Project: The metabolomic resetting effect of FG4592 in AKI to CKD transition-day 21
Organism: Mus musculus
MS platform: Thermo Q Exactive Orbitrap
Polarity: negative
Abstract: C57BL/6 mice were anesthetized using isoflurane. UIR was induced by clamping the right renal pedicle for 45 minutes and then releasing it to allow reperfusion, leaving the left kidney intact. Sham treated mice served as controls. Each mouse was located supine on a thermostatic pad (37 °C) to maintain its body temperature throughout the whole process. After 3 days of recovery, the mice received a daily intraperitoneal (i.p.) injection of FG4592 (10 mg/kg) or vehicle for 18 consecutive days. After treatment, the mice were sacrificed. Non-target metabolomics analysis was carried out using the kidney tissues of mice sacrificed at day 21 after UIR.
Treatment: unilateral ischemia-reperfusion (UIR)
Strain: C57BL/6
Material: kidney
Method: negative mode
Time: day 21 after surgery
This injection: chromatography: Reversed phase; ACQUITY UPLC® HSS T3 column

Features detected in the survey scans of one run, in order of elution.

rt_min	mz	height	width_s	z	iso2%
1.76	222.044	2.7e5	8	-	-
1.76	257.126	2.4e5	5	-	-
1.76	221.066	1.9e5	8	-	-
1.76	199.072	1.8e5	8	-	-
1.76	414.044	1.6e5	6	-	-
1.76	175.060	1.5e5	8	-	-
1.76	187.072	1.4e5	8	-	-
1.76	166.043	1.3e5	25	-	-
1.76	199.108	1.0e5	6	-	-
1.76	144.029	1.0e5	9	-	-
1.76	88.987	9.5e4	9	-	-
1.76	217.119	9.0e4	12	-	-
1.76	141.012	8.1e4	11	-	-
1.76	170.045	6.7e4	33	-	-
1.76	216.013	3.8e4	11	-	-
1.76	138.030	3.8e4	19	-	-
1.76	211.061	3.4e4	23	-	-
1.76	153.066	3.2e4	22	-	-
1.78	146.045	6.6e5	8	-	-
1.78	261.008	6.1e5	6	-	-
1.78	188.092	5.3e5	11	-	-
1.78	287.089	5.2e5	5	-	-
1.78	183.006	4.7e5	6	-	-
1.78	182.093	4.3e5	8	-	-
1.78	219.014	4.2e5	5	-	-
1.78	143.081	4.1e5	5	-	-
1.78	155.045	3.7e5	8	-	-
1.78	191.019	3.6e5	8	-	-
1.78	345.142	3.5e5	5	-	-
1.78	99.007	3.0e5	8	-	-
1.78	200.092	2.9e5	8	-	-
1.78	204.087	2.5e5	6	-	-
1.78	163.060	2.2e5	15	-	-
1.78	144.011	2.2e5	5	-	-
1.78	212.092	2.2e5	6	-	-
1.78	112.987	2.1e5	6	-	-
1.78	111.007	2.0e5	8	-	-
1.78	175.024	1.8e5	8	-	-
1.78	98.023	1.7e5	9	-	-
1.78	185.003	1.6e5	9	-	-
1.78	140.070	1.5e5	8	-	-
1.78	145.013	1.2e5	14	-	-
1.78	231.098	9.7e4	8	-	-
1.78	228.099	7.2e4	6	-	-
1.78	328.079	7.1e4	6	-	-
1.78	200.056	4.3e4	11	-	-
1.78	100.003	3.8e4	15	-	-
1.78	237.062	3.6e4	18	-	-
1.78	142.086	3.3e4	16	-	-
1.81	137.034	6.6e5	6	-	-
1.81	202.072	5.3e5	6	-	-
1.81	324.040	4.0e5	5	-	-
1.81	208.985	3.7e5	6	-	-
1.81	245.114	3.7e5	5	-	-
1.81	190.017	2.8e5	8	-	-
1.81	117.054	2.5e5	9	-	-
1.81	356.099	2.1e5	8	-	-
1.81	210.982	1.2e5	6	-	-
1.81	186.076	9.2e4	8	-	-
1.81	167.045	8.6e4	11	-	-
1.81	115.002	8.4e4	33	-	-
1.81	172.072	7.5e4	5	-	-
1.81	250.039	7.1e4	6	-	-
1.81	273.146	7.1e4	12	-	-
1.81	127.002	5.2e4	9	-	-
1.81	138.027	3.6e4	17	-	-
1.81	159.102	3.2e4	21	-	-
1.83	254.016	6.9e4	9	-	-
1.83	157.049	6.9e4	15	-	-
1.83	290.946	3.5e4	6	-	-
1.83	123.019	2.9e4	21	-	-
1.86	146.081	5.3e5	8	-	-
1.86	116.927	4.5e5	11	-	-
1.89	160.006	2.0e5	9	-	-
1.89	227.115	1.4e5	8	-	-
1.89	210.088	6.8e4	6	-	-
1.89	272.162	5.0e4	13	-	-
1.89	178.054	4.8e4	6	-	-
1.89	185.092	4.7e4	19	-	-
1.91	195.033	3.2e5	7	-	-
1.91	159.076	2.8e5	6	-	-
1.91	185.081	7.0e4	13	-	-
1.91	237.055	5.7e4	7	-	-
1.91	141.091	3.3e4	7	-	-
1.94	274.178	2.5e5	8	1	-
1.94	254.044	8.9e4	7	-	-
1.94	219.044	4.1e4	10	-	-
1.95	306.120	5.5e5	5	1	-
1.95	239.077	4.0e5	5	1	-
1.95	321.050	1.6e5	5	-	-
1.95	218.067	1.0e5	8	-	-
1.95	229.048	8.7e4	3	-	-
1.95	237.040	5.4e4	4	-	-
1.95	292.998	4.9e4	3	-	-
1.95	208.934	3.3e4	10	-	-
1.95	184.993	3.1e4	4	-	-
1.95	225.113	2.9e4	18	-	-
1.97	186.040	1.1e5	3	-	-
1.97	99.044	8.8e4	25	-	-
1.97	267.110	7.6e4	5	-	-
